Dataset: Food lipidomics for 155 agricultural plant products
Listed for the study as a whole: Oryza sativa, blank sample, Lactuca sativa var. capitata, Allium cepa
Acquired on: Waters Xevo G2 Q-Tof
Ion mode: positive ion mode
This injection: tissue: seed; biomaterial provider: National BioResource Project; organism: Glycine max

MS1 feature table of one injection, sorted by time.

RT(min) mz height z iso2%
4.64 844.649 8.5e3 1 -
4.64 824.557 2.7e3 1 -
4.71 812.612 4.0e4 1 15
4.71 942.735 3.7e4 1 -
4.71 774.596 8.1e3 - -
4.71 956.717 2.6e3 - -
4.74 632.522 1.6e5 1 11
4.74 744.549 1.1e5 1 12
4.74 916.719 5.5e3 1 -
4.74 766.536 3.9e3 - -
4.78 920.752 1.3e4 1 -
4.78 637.478 9.0e3 1 -
4.78 653.452 5.7e3 - -
4.78 734.565 5.3e3 - -
4.81 118.087 5.6e3 - -
4.84 537.534 5.8e4 - -
4.84 762.596 1.3e4 - -
4.89 918.736 9.9e3 1 -
4.92 419.315 3.1e3 - -
4.92 985.776 2.5e3 1 -
4.92 948.692 2.5e3 - -
4.95 788.613 1.3e5 1 13
4.95 608.525 4.7e4 1 8
4.95 944.751 4.2e4 1 -
4.95 940.722 8.3e3 - -
4.95 927.746 8.1e3 - -
4.95 873.695 6.2e3 1 -
4.95 613.478 3.6e3 - -
4.95 810.593 2.7e3 - -
4.98 958.734 5.8e3 1 -
5.01 634.539 5.2e5 1 11
5.01 655.467 1.2e4 1 -
5.01 648.555 4.9e3 - -
5.05 639.494 1.9e4 1 -
5.08 617.512 1.7e4 1 -
5.08 599.501 1.7e4 1 -
5.08 905.687 4.2e3 1 25
5.11 674.533 8.9e4 - -
5.11 925.727 2.8e4 - -
5.11 814.628 2.2e4 1 13
5.15 924.722 2.9e4 - -
5.15 929.759 1.3e4 - -
5.18 875.708 8.8e3 1 21
5.18 933.717 3.2e3 1 -
5.20 949.699 5.4e3 - -
5.20 772.583 3.7e3 - -
5.20 902.748 3.5e3 1 -
5.20 845.601 3.0e3 - -
5.20 392.287 2.6e3 - -
5.23 922.712 3.8e4 1 -
5.23 680.478 1.7e4 1 -
5.23 664.457 6.1e3 - -
5.26 610.539 2.4e5 1 10
5.26 615.494 1.6e4 1 -
5.26 631.465 7.6e3 1 -
5.26 313.274 4.3e3 - -
5.30 651.564 5.1e3 - -
5.30 593.512 4.8e3 1 -
5.30 844.607 4.5e3 - -
5.30 790.646 2.7e3 - -
5.33 565.564 5.1e4 1 -
5.33 946.765 3.8e4 1 28
5.33 575.502 2.1e4 1 -
5.33 951.718 5.0e3 1 -
5.33 891.700 4.0e3 1 -
5.33 828.654 3.0e3 1 -
5.33 840.645 2.7e3 - -
5.33 960.720 2.6e3 - -
5.36 636.554 1.5e5 1 12
5.36 650.536 1.7e4 - -
5.36 907.701 8.7e3 1 -
5.36 968.779 3.9e3 - -
5.36 657.483 3.0e3 - -
5.40 601.516 6.7e3 - -
5.40 970.767 5.4e3 1 -
5.40 641.506 5.2e3 - -
5.40 905.753 4.1e3 - -
5.43 676.548 2.1e5 1 12
5.43 1017.760 1.6e4 1 22
5.43 920.751 1.2e4 1 -
5.43 718.577 6.0e3 - -
5.43 1001.735 4.5e3 - -
5.43 931.767 3.9e3 - -
5.46 844.683 2.5e4 1 21
5.46 938.743 3.2e3 - -
5.50 924.725 1.8e5 1 -
5.50 965.748 9.5e3 1 -
5.50 930.687 8.4e3 - -
5.50 945.659 5.2e3 1 -
5.50 952.747 2.9e3 - -
5.53 788.631 6.2e3 1 -
5.55 923.752 4.5e3 - -
5.55 923.787 4.1e3 - -
5.57 922.767 1.5e4 1 -
5.57 852.670 9.7e3 - -
5.57 960.745 2.6e3 1 -
5.60 612.554 2.6e4 1 -
5.60 962.724 4.1e3 1 -
5.60 934.728 2.7e3 - -
5.63 926.740 3.5e5 1 -
5.63 842.661 2.2e4 - -
5.63 993.757 1.1e4 1 15
5.63 893.718 7.6e3 - -
5.63 948.671 4.4e3 - -
5.67 652.548 8.5e4 1 -
5.67 948.781 1.4e4 1 -
5.67 972.779 1.4e4 1 -
5.67 976.736 5.2e3 1 -
5.67 910.717 2.9e3 - -
5.67 950.803 2.7e3 - -
5.70 1019.773 3.9e4 1 -
5.70 1002.747 1.6e4 1 -
5.70 840.667 1.1e4 1 -
5.70 801.618 5.2e3 1 -
5.70 876.725 4.6e3 - -
5.73 900.725 5.2e4 1 -
5.73 853.671 5.4e3 - -
5.73 941.750 4.3e3 - -
5.73 872.629 2.9e3 - -
5.73 914.735 2.8e3 1 46
5.73 873.638 2.7e3 - -
5.77 678.564 8.9e4 1 11
5.77 638.570 4.2e4 1 11
5.77 967.765 1.4e4 1 -
5.77 947.670 7.2e3 - -
5.77 965.734 3.6e3 1 -
5.77 940.752 3.6e3 - -
5.77 891.701 3.4e3 - -
5.77 954.767 3.3e3 1 -
5.77 720.597 2.6e3 - -
5.80 931.698 2.0e4 1 -
5.80 868.695 5.7e3 - -
5.80 986.798 2.5e3 1 -
5.83 906.722 2.5e4 1 24
5.83 974.798 2.4e4 1 -
5.87 854.682 5.9e4 - -
5.87 964.732 6.1e3 - -
5.91 928.756 5.9e5 1 -
5.91 995.775 3.8e4 1 -
5.91 978.749 2.2e4 1 25
5.91 816.658 4.5e3 1 -
5.91 998.782 3.9e3 1 -
5.91 929.614 3.4e3 - -
5.94 969.781 2.5e4 1 -
5.94 893.720 8.5e3 1 54
5.94 949.683 5.4e3 - -
5.94 942.766 4.8e3 - -
5.94 814.630 4.6e3 - -
5.94 895.743 3.6e3 - -
5.94 972.799 3.4e3 - -
5.98 1021.791 1.3e4 1 16
5.98 933.710 9.5e3 1 -
5.98 1004.763 6.0e3 1 -
6.01 902.740 1.7e5 1 -
6.01 842.683 8.0e4 1 -
6.01 943.764 9.8e3 1 -
6.01 845.691 5.5e3 - -
6.01 988.811 5.4e3 - -
6.01 923.681 3.0e3 - -
6.04 854.683 6.5e4 1 -
6.04 950.795 1.7e4 1 -
6.04 1026.768 4.5e3 - -
6.04 916.754 4.0e3 1 61
6.04 940.736 3.3e3 - -
6.04 882.718 3.2e3 1 -
6.04 954.729 3.0e3 - -
6.08 971.777 1.7e4 1 -
6.08 954.749 1.2e4 1 -
6.08 918.738 4.8e3 - -
6.08 956.771 3.3e3 - -
6.12 908.730 1.5e5 1 -
6.12 870.706 2.0e4 1 19
6.12 519.294 1.0e4 - -
6.12 873.693 8.1e3 1 -
6.12 640.583 4.3e3 - -
6.12 912.736 2.8e3 - -
6.15 976.811 1.5e4 1 24
6.15 945.779 1.4e4 - -
6.15 947.788 4.4e3 - -
6.15 869.722 4.1e3 - -
6.15 925.687 2.8e3 - -
6.15 927.724 2.8e3 - -
6.19 904.756 3.0e5 1 21
6.19 856.699 1.7e5 1 24
6.19 680.581 2.4e4 1 10
6.19 997.790 1.9e4 1 22
6.19 828.646 8.6e3 1 -
6.19 861.654 3.2e3 1 -
6.19 860.710 2.7e3 - -
6.22 971.795 1.2e4 1 -
6.22 980.766 6.8e3 1 -
6.22 930.654 3.6e3 - -
6.22 1002.778 2.8e3 - -
6.22 419.313 2.7e3 - -
6.25 930.771 3.1e5 1 24
6.25 818.682 5.1e4 1 19
6.25 878.739 2.0e4 1 16
6.25 935.733 9.0e3 1 -
6.25 895.735 5.9e3 1 45
6.25 964.811 3.1e3 1 56
6.29 830.683 3.9e4 1 -
6.29 1023.808 6.4e3 1 19
6.29 1006.781 3.1e3 1 -
6.33 846.711 6.5e3 1 14
6.33 947.743 4.1e3 1 -
6.33 990.818 2.7e3 - -
6.36 844.700 1.0e4 1 -
6.36 915.700 9.2e3 1 -
6.36 924.761 4.5e3 - -
6.36 956.784 4.1e3 - -
6.36 932.676 3.8e3 - -
6.40 910.745 5.1e5 1 -
6.40 884.729 4.3e4 1 -
6.40 880.755 3.8e4 1 21
6.40 875.708 3.0e4 1 -
6.40 951.772 1.8e4 1 -
6.40 938.772 4.2e3 1 -
6.40 946.774 3.3e3 - -
6.40 837.653 2.8e3 - -
6.40 919.773 2.7e3 - -
6.43 832.699 9.5e4 1 18
6.43 872.729 8.7e3 - -
6.43 397.383 3.0e3 - -
6.46 906.770 8.7e4 1 -
6.46 898.746 5.1e3 1 -
6.46 978.816 4.3e3 1 -
6.50 858.714 2.6e4 1 -
6.50 882.712 6.0e3 1 -
6.50 999.805 4.2e3 1 -
6.50 947.797 3.8e3 1 -
6.50 936.725 3.6e3 - -
6.50 982.788 3.2e3 - -
6.50 957.784 2.8e3 - -
6.57 932.785 7.2e4 1 27
6.57 928.769 1.1e4 - -
6.57 891.699 4.1e3 1 -
6.57 973.803 3.5e3 1 -
6.59 949.755 2.3e4 1 -
6.59 929.659 3.0e3 1 -
6.59 909.612 2.9e3 - -
6.63 908.729 4.1e5 1 -
6.63 940.789 4.0e3 - -
6.66 912.759 8.0e5 1 -
6.66 886.743 1.6e5 1 -
6.66 877.722 5.7e4 1 -
6.66 953.784 3.1e4 1 -
6.66 927.770 1.0e4 - -
6.66 851.707 9.3e3 1 23
6.66 1028.843 3.6e3 1 -
6.66 894.746 3.5e3 1 -
6.66 870.709 2.6e3 - -
6.70 917.714 1.3e4 1 -
6.70 912.654 8.9e3 - -
6.70 933.687 6.0e3 1 -
6.70 926.770 4.9e3 - -
6.73 858.713 1.0e4 1 -
6.73 846.712 4.7e3 1 -
6.73 896.742 4.4e3 - -
6.73 874.742 4.4e3 1 19
6.77 900.759 3.1e3 1 -
6.80 919.730 1.1e4 - -
6.80 935.693 5.8e3 1 -
6.80 904.760 4.1e3 1 -
6.80 956.774 3.9e3 - -
6.80 921.740 3.1e3 - -
6.83 909.789 7.0e3 - -
6.83 920.712 3.2e3 - -
6.86 884.728 1.2e5 1 -
6.86 893.718 7.5e3 1 -
6.86 925.759 7.1e3 - -
6.86 910.624 6.6e3 - -
6.86 914.659 3.2e3 - -
6.90 910.744 1.0e6 1 -
6.90 888.759 3.6e5 1 21
6.90 853.723 3.0e4 1 22
6.90 862.742 2.0e4 1 -
6.90 929.787 1.3e4 1 50
6.90 861.729 4.7e3 - -
6.93 951.769 4.4e4 1 -
6.93 915.685 9.0e3 1 -
6.93 938.776 4.5e3 1 -
6.93 918.788 4.4e3 - -
6.93 931.673 4.2e3 1 -
6.93 958.802 4.2e3 - -
6.93 1026.826 3.2e3 1 -
6.93 912.594 2.7e3 - -
6.97 914.775 3.9e5 1 -
6.97 879.739 2.7e4 1 -
6.97 955.799 1.5e4 1 -
6.97 936.817 4.3e3 1 -
7.01 860.730 1.2e4 - -
7.07 931.805 7.5e3 1 -
7.07 895.734 6.3e3 1 -
7.07 960.819 5.5e3 1 22
7.09 899.760 4.2e3 - -
7.09 906.785 3.9e3 1 59
7.09 922.757 3.7e3 - -
7.09 905.793 3.3e3 - -
7.09 869.724 2.6e3 - -
7.12 917.799 1.1e5 - -
7.12 864.763 6.8e4 1 18
7.12 902.777 5.5e3 1 -
7.12 830.729 3.8e3 - -
7.12 907.681 2.7e3 1 -
7.15 886.748 5.0e5 1 -
7.15 890.779 1.7e5 1 -
7.15 927.774 2.5e4 1 -
7.15 855.740 1.0e4 1 24
7.15 891.691 5.7e3 1 -
7.15 901.771 3.2e3 - -
7.15 944.819 2.6e3 - -
7.18 914.640 3.5e3 1 67
7.18 912.560 3.2e3 - -
7.22 912.764 1.2e6 1 -
7.22 953.790 4.6e4 1 -
7.22 933.692 6.6e3 1 42
7.22 913.617 5.3e3 - -
7.22 982.794 3.4e3 - -
7.22 1028.845 3.3e3 1 -
7.25 917.709 8.8e3 - -
7.25 874.755 3.1e3 1 -
7.29 881.759 1.1e4 1 -
7.32 938.783 5.5e3 - -
7.32 937.719 3.3e3 - -
7.32 419.316 2.6e3 1 -
7.35 892.795 6.4e4 1 19
7.35 812.654 1.1e4 - -
7.35 940.794 1.0e4 - -
7.35 900.766 6.4e3 - -
7.35 987.840 3.7e3 - -
7.35 933.819 2.6e3 - -
7.38 862.749 5.3e4 1 -
7.38 895.682 7.4e3 - -
7.38 866.776 6.5e3 1 -
7.38 904.786 5.9e3 - -
7.42 891.728 4.1e5 - -
7.42 893.729 3.5e4 - -
7.42 944.827 1.6e4 1 26
7.42 903.779 4.9e3 - -
7.42 892.633 2.8e3 - -
7.46 888.765 6.1e5 1 -
7.46 918.810 8.2e4 1 -
7.46 929.792 3.2e4 1 -
7.49 914.781 5.7e5 1 -
7.49 878.724 1.8e4 1 21
7.49 970.839 8.6e3 - -
7.49 988.852 6.1e3 1 -
7.49 852.709 5.0e3 1 -
7.49 920.718 4.2e3 - -
7.49 915.656 3.8e3 - -
7.49 959.833 3.5e3 - -
7.52 840.708 3.5e4 1 -
7.52 955.807 2.9e4 1 -
7.52 935.710 5.9e3 1 -
7.52 928.797 3.8e3 - -
7.52 971.857 2.7e3 - -
7.59 867.727 4.6e4 1 -
7.59 920.819 2.2e4 - -
7.59 940.795 1.1e4 1 -
7.59 923.761 3.2e3 - -
7.63 942.810 2.6e4 1 -
7.63 902.780 7.5e3 - -
7.67 864.761 5.3e4 1 -
7.67 946.837 9.8e3 1 -
7.67 816.704 9.7e3 - -
7.67 907.756 3.8e3 - -
7.70 892.736 4.3e6 1 20
7.70 933.762 8.4e4 1 23
7.70 892.527 1.3e4 - -
7.70 968.822 8.8e3 1 -
7.70 984.611 4.7e3 - -
7.70 1009.827 4.5e3 1 -
7.70 921.766 4.1e3 - -
7.70 962.779 4.0e3 1 -
7.70 947.852 3.9e3 - -
7.70 948.774 2.5e3 - -
7.74 890.777 1.6e5 1 -
7.74 972.853 1.4e4 1 30
7.74 931.804 1.1e4 1 -
7.74 913.667 4.2e3 - -
7.77 880.735 1.2e5 1 -
7.77 854.719 5.1e4 1 20
7.77 921.822 1.3e4 - -
7.77 921.742 6.6e3 - -
7.77 897.684 3.5e3 - -
7.80 842.719 2.5e5 1 -
7.80 916.792 2.1e5 1 29
7.80 957.819 1.5e4 1 43
7.80 883.745 1.4e4 1 -
7.80 845.730 1.1e4 - -
7.80 922.760 7.5e3 - -
7.88 868.739 8.5e5 1 19
7.88 909.765 2.4e4 1 25
7.88 906.754 2.9e3 - -
7.88 919.717 2.7e3 - -
7.91 922.822 4.7e3 - -
7.95 894.757 6.2e6 1 28
7.95 895.126 2.3e5 2 -
7.95 897.111 1.4e5 - -
7.95 896.629 1.0e5 - -
